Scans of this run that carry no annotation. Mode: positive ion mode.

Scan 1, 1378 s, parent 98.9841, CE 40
(55.0180,3.5) (70.9790,3.0) (71.0488,3.0) (74.9696,2.8) (82.0285,3.3) (98.9841,100.0)

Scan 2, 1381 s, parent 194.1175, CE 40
(56.0497,2.1) (59.0492,4.5) (70.0651,3.1) (71.0729,15.9) (72.0807,100.0) (84.0806,3.3) (91.0541,3.4) (123.0109,41.5) (147.0803,27.9) (148.1116,2.2) (158.9602,2.2) (166.0861,3.2) (166.1410,2.5) (194.1174,7.5)

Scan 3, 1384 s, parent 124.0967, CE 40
(60.0704,9.7) (83.0603,100.0) (107.0601,26.7)

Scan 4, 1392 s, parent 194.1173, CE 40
(56.0496,4.3) (59.0492,3.9) (70.0651,2.5) (71.0728,14.9) (72.0807,100.0) (84.0807,2.3) (91.0541,2.9) (123.0109,45.7) (147.0803,29.7) (166.0856,2.4) (176.9718,2.1) (194.1173,6.2)

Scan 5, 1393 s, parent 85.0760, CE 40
(68.0243,95.1) (73.8863,32.3) (85.0762,100.0)

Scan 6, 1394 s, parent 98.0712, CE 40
(81.0444,48.9) (98.0711,100.0)

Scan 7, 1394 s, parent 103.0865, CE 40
(70.6416,96.4) (78.8158,96.3) (84.4612,100.0)

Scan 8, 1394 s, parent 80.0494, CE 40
(71.6049,1.2) (77.4736,1.1) (78.2498,1.2) (80.0493,100.0)

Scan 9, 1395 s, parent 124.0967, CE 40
(60.0689,11.3) (83.0603,100.0) (107.0605,23.6)

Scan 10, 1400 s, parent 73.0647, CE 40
(56.0497,44.2) (73.0647,100.0)

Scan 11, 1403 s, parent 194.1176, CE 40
(56.0496,2.6) (59.0492,3.6) (70.0651,3.3) (71.0729,16.4) (72.0807,100.0) (84.0807,2.6) (91.0545,4.5) (123.0110,50.7) (147.0805,24.6) (194.1174,7.3)

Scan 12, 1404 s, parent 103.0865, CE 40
(54.7443,93.6) (68.7117,100.0) (83.0741,98.7) (88.3386,92.9)

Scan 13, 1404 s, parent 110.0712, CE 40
(82.0655,21.2) (100.9499,21.6) (110.0715,100.0)

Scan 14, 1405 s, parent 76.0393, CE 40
(59.0367,100.0) (76.0391,39.3)

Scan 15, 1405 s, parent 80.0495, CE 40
(80.0251,1.4) (80.0493,100.0)

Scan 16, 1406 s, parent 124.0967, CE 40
(60.0700,14.0) (83.0602,100.0) (107.0603,28.0)

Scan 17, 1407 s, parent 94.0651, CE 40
(50.1090,1.4) (53.5094,1.3) (58.7071,1.3) (94.0650,100.0)

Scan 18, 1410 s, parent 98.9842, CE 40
(53.0385,2.9) (55.0181,3.3) (57.0334,3.1) (71.0491,6.6) (81.0698,3.6) (82.0289,3.1) (98.9842,100.0)

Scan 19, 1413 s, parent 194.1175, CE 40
(56.0496,3.0) (59.0492,4.0) (70.0652,2.6) (71.0729,15.2) (72.0807,100.0) (84.0806,2.9) (91.0540,3.2) (123.0109,45.5) (147.0804,29.2) (166.1416,2.6) (176.9711,2.1) (194.1171,8.3)

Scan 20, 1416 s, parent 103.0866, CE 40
(58.9438,34.6) (59.0605,100.0) (77.9184,33.1)

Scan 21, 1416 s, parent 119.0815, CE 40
(59.5173,5.7) (75.9827,5.0) (91.0542,100.0) (96.8131,5.9)

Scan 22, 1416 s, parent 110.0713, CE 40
(82.0652,37.3) (110.0710,100.0)

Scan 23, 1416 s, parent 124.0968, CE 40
(60.0710,8.9) (83.0603,100.0) (107.0603,20.9)

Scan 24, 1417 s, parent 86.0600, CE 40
(69.0336,4.2) (86.0600,100.0)

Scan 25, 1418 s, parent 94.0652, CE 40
(88.3887,1.4) (94.0651,100.0)

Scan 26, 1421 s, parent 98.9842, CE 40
(55.0181,4.1) (71.0490,5.6) (98.9841,100.0)

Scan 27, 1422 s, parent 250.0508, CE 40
(160.9670,38.5) (161.0958,8.3) (162.0990,18.3) (187.0880,6.5) (232.0752,11.2) (250.0510,100.0)

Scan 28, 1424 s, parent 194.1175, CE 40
(56.0496,3.1) (59.0493,4.4) (70.0651,2.9) (71.0729,15.2) (72.0807,100.0) (84.0807,2.6) (91.0543,3.1) (123.0109,47.0) (147.0804,29.1) (166.0860,2.2) (166.1415,3.3) (194.1172,7.3)

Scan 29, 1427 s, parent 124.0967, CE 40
(60.0704,9.5) (83.0603,100.0) (107.0604,26.5)

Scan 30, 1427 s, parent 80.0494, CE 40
(53.0389,1.0) (80.0494,100.0)

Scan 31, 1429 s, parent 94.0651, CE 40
(72.3266,1.5) (81.4903,1.5) (91.9048,1.4) (92.4082,1.5) (94.0650,100.0)

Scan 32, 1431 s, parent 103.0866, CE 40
(51.0181,39.4) (59.0605,100.0) (72.9818,40.9)

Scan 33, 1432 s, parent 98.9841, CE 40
(55.0179,5.2) (71.0490,3.2) (82.0282,5.4) (98.9840,100.0)

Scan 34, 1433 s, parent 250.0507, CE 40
(160.9672,34.0) (162.0988,5.8) (232.0764,6.6) (250.0505,100.0)

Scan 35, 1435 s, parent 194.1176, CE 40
(56.0496,2.7) (59.0493,3.7) (70.0652,2.4) (71.0729,17.3) (72.0807,100.0) (84.0807,3.4) (91.0541,2.5) (123.0109,45.2) (147.0804,26.8) (194.1175,7.0)

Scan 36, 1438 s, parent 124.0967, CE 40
(60.0696,13.9) (83.0602,100.0) (107.0602,21.8)

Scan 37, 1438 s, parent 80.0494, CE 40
(53.0387,1.5) (71.2698,1.0) (80.0494,100.0)

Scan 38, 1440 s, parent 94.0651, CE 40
(77.8732,1.4) (94.0651,100.0)

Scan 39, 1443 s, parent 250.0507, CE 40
(125.0913,6.8) (160.9669,35.9) (162.0991,9.2) (250.0509,100.0)

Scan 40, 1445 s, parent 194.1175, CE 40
(56.0496,2.5) (59.0493,4.2) (70.0651,3.5) (71.0729,16.2) (72.0807,100.0) (84.0807,2.5) (91.0542,2.7) (123.0109,42.5) (147.0804,22.5) (148.1121,2.0) (166.0866,2.1) (166.1413,2.2) (176.9704,2.2) (194.1175,5.1)

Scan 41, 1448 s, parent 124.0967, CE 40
(83.0603,100.0) (107.0604,23.7)

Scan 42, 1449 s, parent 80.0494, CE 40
(53.0387,1.2) (80.0494,100.0)

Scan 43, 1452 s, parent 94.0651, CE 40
(94.0651,100.0)

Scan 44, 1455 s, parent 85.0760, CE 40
(68.0244,95.0) (85.0760,100.0)

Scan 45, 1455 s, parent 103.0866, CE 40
(59.0605,100.0)

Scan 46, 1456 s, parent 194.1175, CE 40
(56.0497,2.8) (59.0493,5.0) (70.0652,3.0) (71.0729,17.9) (72.0807,100.0) (84.0806,2.9) (91.0542,2.7) (123.0109,47.1) (141.0215,2.3) (147.0804,24.7) (194.1175,6.2)

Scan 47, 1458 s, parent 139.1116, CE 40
(69.0334,19.9) (70.0649,21.0) (81.0693,18.1) (83.0487,23.5) (93.0695,20.4) (97.0646,27.9) (98.0958,18.8) (111.0553,24.9) (111.0915,46.6) (121.0391,66.0) (121.1013,23.1) (131.8766,18.4) (139.1113,100.0)

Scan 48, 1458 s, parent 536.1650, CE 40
(73.0467,36.5) (91.0575,20.7) (149.0448,21.9) (167.0555,32.6) (225.0422,13.6) (232.2150,8.3) (239.0951,8.6) (264.2723,4.9) (266.9997,12.5) (281.0524,11.2) (283.0304,21.5) (299.0614,100.0) (299.0968,10.5) (344.9780,22.3) (359.0291,5.9) (415.0324,9.0) (503.1089,11.5)

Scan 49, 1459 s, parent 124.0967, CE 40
(83.0602,100.0) (107.0602,26.8)

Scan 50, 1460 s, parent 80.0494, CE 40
(80.0247,1.6) (80.0493,100.0)

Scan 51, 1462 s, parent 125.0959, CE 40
(64.9788,2.2) (84.0443,100.0) (107.0598,2.1)

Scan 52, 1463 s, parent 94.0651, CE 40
(53.6691,1.4) (54.3871,1.1) (56.1084,1.3) (64.6014,1.4) (68.2059,1.6) (78.6081,1.4) (80.3761,1.4) (94.0651,100.0)

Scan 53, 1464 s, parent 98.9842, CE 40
(55.0178,3.3) (57.9387,2.4) (65.9898,3.0) (71.0492,4.7) (81.0698,3.0) (82.0286,6.0) (98.9841,100.0)

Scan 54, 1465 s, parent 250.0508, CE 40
(98.9109,7.3) (160.9666,32.4) (232.0753,9.6) (250.0509,100.0)

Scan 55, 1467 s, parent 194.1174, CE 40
(56.0496,4.1) (59.0492,4.1) (70.0651,4.2) (71.0729,15.3) (72.0807,100.0) (84.0805,2.7) (91.0540,3.3) (123.0109,49.5) (147.0803,23.9) (166.1421,2.5) (194.1171,6.5)

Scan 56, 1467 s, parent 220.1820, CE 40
(161.0959,23.2) (177.1279,11.7) (204.1464,6.2) (205.1585,100.0) (220.1804,66.4)

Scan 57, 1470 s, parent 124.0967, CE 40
(83.0603,100.0) (107.0603,20.2)

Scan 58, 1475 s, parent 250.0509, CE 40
(159.1205,5.7) (160.9671,37.0) (162.0995,14.8) (211.1295,5.0) (250.0507,100.0)

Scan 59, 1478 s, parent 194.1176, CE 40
(56.0496,3.3) (59.0493,4.5) (70.0651,2.8) (71.0729,14.8) (72.0807,100.0) (84.0805,2.5) (91.0541,2.2) (123.0110,43.3) (147.0805,20.6) (194.1173,5.3)

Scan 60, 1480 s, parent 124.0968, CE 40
(60.0710,11.3) (83.0603,100.0) (107.0602,19.7)

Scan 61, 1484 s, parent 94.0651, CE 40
(72.1461,1.4) (78.3416,1.5) (81.0068,1.5) (94.0651,100.0)

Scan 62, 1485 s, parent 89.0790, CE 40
(60.0446,7.7) (71.0686,7.0) (72.0443,64.6) (89.0789,100.0)

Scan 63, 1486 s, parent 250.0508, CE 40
(160.9663,31.7) (162.0992,11.3) (232.0760,5.6) (250.0509,100.0)

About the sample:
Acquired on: Thermo Q Exactive HF-X Orbitrap
Sample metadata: run type: pooled QC; method: data-dependent MS/MS, positive mode; material: Brain; chromatography: HILIC; SeQuant ZIC- pHILIC (150 x 2.1mm,5um)
Dataset: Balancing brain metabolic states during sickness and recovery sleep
